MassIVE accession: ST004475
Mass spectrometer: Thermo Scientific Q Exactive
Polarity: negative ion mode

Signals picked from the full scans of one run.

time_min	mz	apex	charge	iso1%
6.01	810.023	1.0e5	-	-
6.01	303.233	3.8e4	-	-
6.02	697.998	2.0e5	2	60
6.02	821.504	5.8e4	-	-
6.02	533.991	5.4e4	-	-
6.03	386.785	3.8e5	-	-
6.03	283.028	3.0e5	-	-
6.03	468.707	1.4e5	-	-
6.03	986.010	1.2e5	-	-
6.03	926.965	1.0e5	-	-
6.03	447.066	9.6e4	-	-
6.04	130.060	2.0e5	-	-
6.04	197.043	1.2e5	-	-
6.04	99.047	1.1e5	-	-
6.04	920.544	1.0e5	-	-
6.04	519.347	9.8e4	-	-
6.04	750.979	9.5e4	-	-
6.04	550.621	8.9e4	-	-
6.04	778.991	8.9e4	-	-
6.04	575.494	8.9e4	-	-
6.04	105.955	8.4e4	-	-
6.05	265.075	2.0e5	-	-
6.05	137.991	1.5e5	-	-
6.05	447.034	1.5e5	-	-
6.05	365.063	1.1e5	-	-
6.05	332.034	8.4e4	-	-
6.05	327.046	8.2e4	-	-
6.05	122.023	7.2e4	-	-
6.06	328.984	2.3e5	-	-
6.06	141.048	1.5e5	-	-
6.06	657.497	9.4e4	-	-
6.06	411.991	9.4e4	-	-
6.06	141.058	9.0e4	-	-
6.06	197.049	8.8e4	-	-
6.06	141.057	8.2e4	-	-
6.06	627.975	7.2e4	-	-
6.07	346.019	2.5e5	-	-
6.07	668.977	9.1e4	-	-
6.07	346.260	8.8e4	-	-
6.07	125.993	6.9e4	-	-
6.07	851.023	4.0e4	-	-
6.08	140.989	1.3e5	-	-
6.08	142.996	1.2e5	-	-
6.08	141.054	1.2e5	-	-
6.09	648.045	1.3e5	-	-
6.09	586.973	3.7e4	-	-
6.10	484.040	2.9e5	-	-
6.10	459.327	2.5e5	1	36
6.10	141.073	2.1e5	-	-
6.10	250.031	1.4e5	-	-
6.10	140.969	8.9e4	-	-
6.10	844.963	7.6e4	-	-
6.10	169.012	7.3e4	-	-
6.10	554.006	7.1e4	-	-
6.10	97.029	6.8e4	-	-
6.10	141.050	6.1e4	-	-
6.11	305.160	1.8e5	-	-
6.11	246.981	1.8e5	-	-
6.11	566.043	1.6e5	-	-
6.11	141.052	8.7e4	-	-
6.11	730.048	7.0e4	-	-
6.11	345.192	6.6e4	-	-
6.11	145.087	6.5e4	-	-
6.11	141.090	5.7e4	-	-
6.12	225.994	3.5e5	-	-
6.12	265.075	2.4e5	-	-
6.12	472.003	1.8e5	-	-
6.12	419.229	1.3e5	-	-
6.12	421.244	1.2e5	-	-
6.12	164.072	1.0e5	-	-
6.12	432.043	7.9e4	-	-
6.12	124.052	7.7e4	-	-
6.12	180.038	7.6e4	-	-
6.12	435.260	7.2e4	-	-
6.12	109.030	7.1e4	-	-
6.12	131.091	6.5e4	-	-
6.12	451.255	6.3e4	-	-
6.12	614.986	6.3e4	-	-
6.12	347.103	5.8e4	-	-
6.12	514.046	5.7e4	-	-
6.12	199.134	5.4e4	-	-
6.12	140.838	5.3e4	-	-
6.12	445.244	5.2e4	-	-
6.12	155.033	5.0e4	-	-
6.13	155.071	3.7e5	-	-
6.13	307.998	2.9e5	-	-
6.13	363.203	2.0e5	-	-
6.13	333.156	1.4e5	-	-
6.13	168.066	1.3e5	-	-
6.13	241.108	1.2e5	-	-
6.13	95.050	9.0e4	-	-
6.13	680.957	7.6e4	-	-
6.13	511.275	7.5e4	-	-
6.13	555.076	7.4e4	-	-
6.13	221.155	6.2e4	-	-
6.13	153.092	6.0e4	-	-
6.13	493.265	5.9e4	-	-
6.13	122.025	5.5e4	-	-
6.13	532.982	4.8e4	-	-
6.13	120.017	1.3e5	-	-
6.13	166.994	1.0e5	-	-
6.13	321.155	8.8e4	-	-
6.13	357.192	8.6e4	-	-
6.13	333.192	7.4e4	-	-
6.13	137.028	6.5e4	-	-
6.13	535.312	6.3e4	-	-
6.13	321.192	6.1e4	-	-
6.13	463.255	5.8e4	-	-
6.13	122.037	4.7e4	-	-
6.14	309.068	3.3e5	-	-
6.14	391.071	2.2e5	-	-
6.14	259.091	2.0e5	-	-
6.14	238.031	2.0e5	-	-
6.14	246.042	1.9e5	-	-
6.14	437.239	1.6e5	-	-
6.14	215.065	1.6e5	-	-
6.14	410.062	1.6e5	-	-
6.14	473.074	1.3e5	-	-
6.14	361.187	1.2e5	-	-
6.14	391.197	1.1e5	-	-
6.14	215.051	1.0e5	-	-
6.14	163.024	9.5e4	-	-
6.14	273.134	9.4e4	-	-
6.14	150.056	8.2e4	-	-
6.14	377.218	8.0e4	-	-
6.14	453.234	8.0e4	-	-
6.14	350.040	7.9e4	-	-
6.14	275.150	7.8e4	-	-
6.14	405.213	7.4e4	-	-
6.14	417.213	7.0e4	-	-
6.14	461.276	6.9e4	-	-
6.14	180.028	6.9e4	-	-
6.14	415.234	6.9e4	-	-
6.14	395.192	6.2e4	-	-
6.14	553.322	5.9e4	-	-
6.14	507.281	5.2e4	-	-
6.14	345.155	5.2e4	-	-
6.14	283.155	5.2e4	-	-
6.14	337.187	5.1e4	-	-
6.14	389.218	4.9e4	-	-
6.14	110.025	4.6e4	-	-
6.14	109.066	4.4e4	-	-
6.14	461.239	4.4e4	-	-
6.14	359.171	4.1e4	-	-
6.14	403.040	3.8e4	-	-
6.14	151.061	3.3e4	-	-
6.15	164.039	3.0e5	-	-
6.15	311.169	2.3e5	1	16
6.15	379.197	2.2e5	-	-
6.15	286.102	1.9e5	-	-
6.15	99.045	1.9e5	-	-
6.15	317.160	1.5e5	-	-
6.15	244.130	1.4e5	-	-
6.15	325.184	1.4e5	-	-
6.15	375.202	1.2e5	-	-
6.15	495.281	1.1e5	-	-
6.15	137.061	1.1e5	-	-
6.15	277.129	1.0e5	-	-
6.15	352.213	1.0e5	-	-
6.15	433.244	9.6e4	-	-
6.15	299.150	9.4e4	-	-
6.15	477.270	9.4e4	-	-
6.15	111.045	9.2e4	-	-
6.15	393.213	8.5e4	-	-
6.15	319.176	8.3e4	-	-
6.15	315.145	8.0e4	-	-
6.15	335.171	7.9e4	-	-
6.15	87.020	7.6e4	-	-
6.15	491.286	7.5e4	-	-
6.15	92.034	7.5e4	-	-
6.15	435.223	7.1e4	-	-
6.15	449.239	7.0e4	-	-
6.15	301.166	6.5e4	-	-
6.15	431.228	6.5e4	-	-
6.15	379.234	6.5e4	-	-
6.15	335.090	6.4e4	-	-
6.15	475.255	6.2e4	-	-
6.15	116.044	5.9e4	-	-
6.15	195.103	5.9e4	-	-
6.15	194.989	5.7e4	-	-
6.15	82.003	5.7e4	-	-
6.15	303.181	5.6e4	-	-
6.15	373.187	5.5e4	-	-
6.15	124.040	5.3e4	-	-
6.15	401.218	5.1e4	-	-
6.15	153.056	4.9e4	-	-
6.15	359.208	4.8e4	-	-
6.15	447.260	4.6e4	-	-
6.15	417.249	4.3e4	-	-
6.15	151.076	4.2e4	-	-
6.15	493.302	4.1e4	-	-
6.15	329.160	3.9e4	-	-
6.16	97.066	2.0e5	-	-
6.16	193.065	1.1e5	-	-
6.16	249.016	6.9e4	-	-
6.16	289.129	6.6e4	-	-
6.16	347.171	6.6e4	-	-
6.16	479.286	6.4e4	-	-
6.16	196.011	6.2e4	-	-
6.16	196.073	5.5e4	-	-
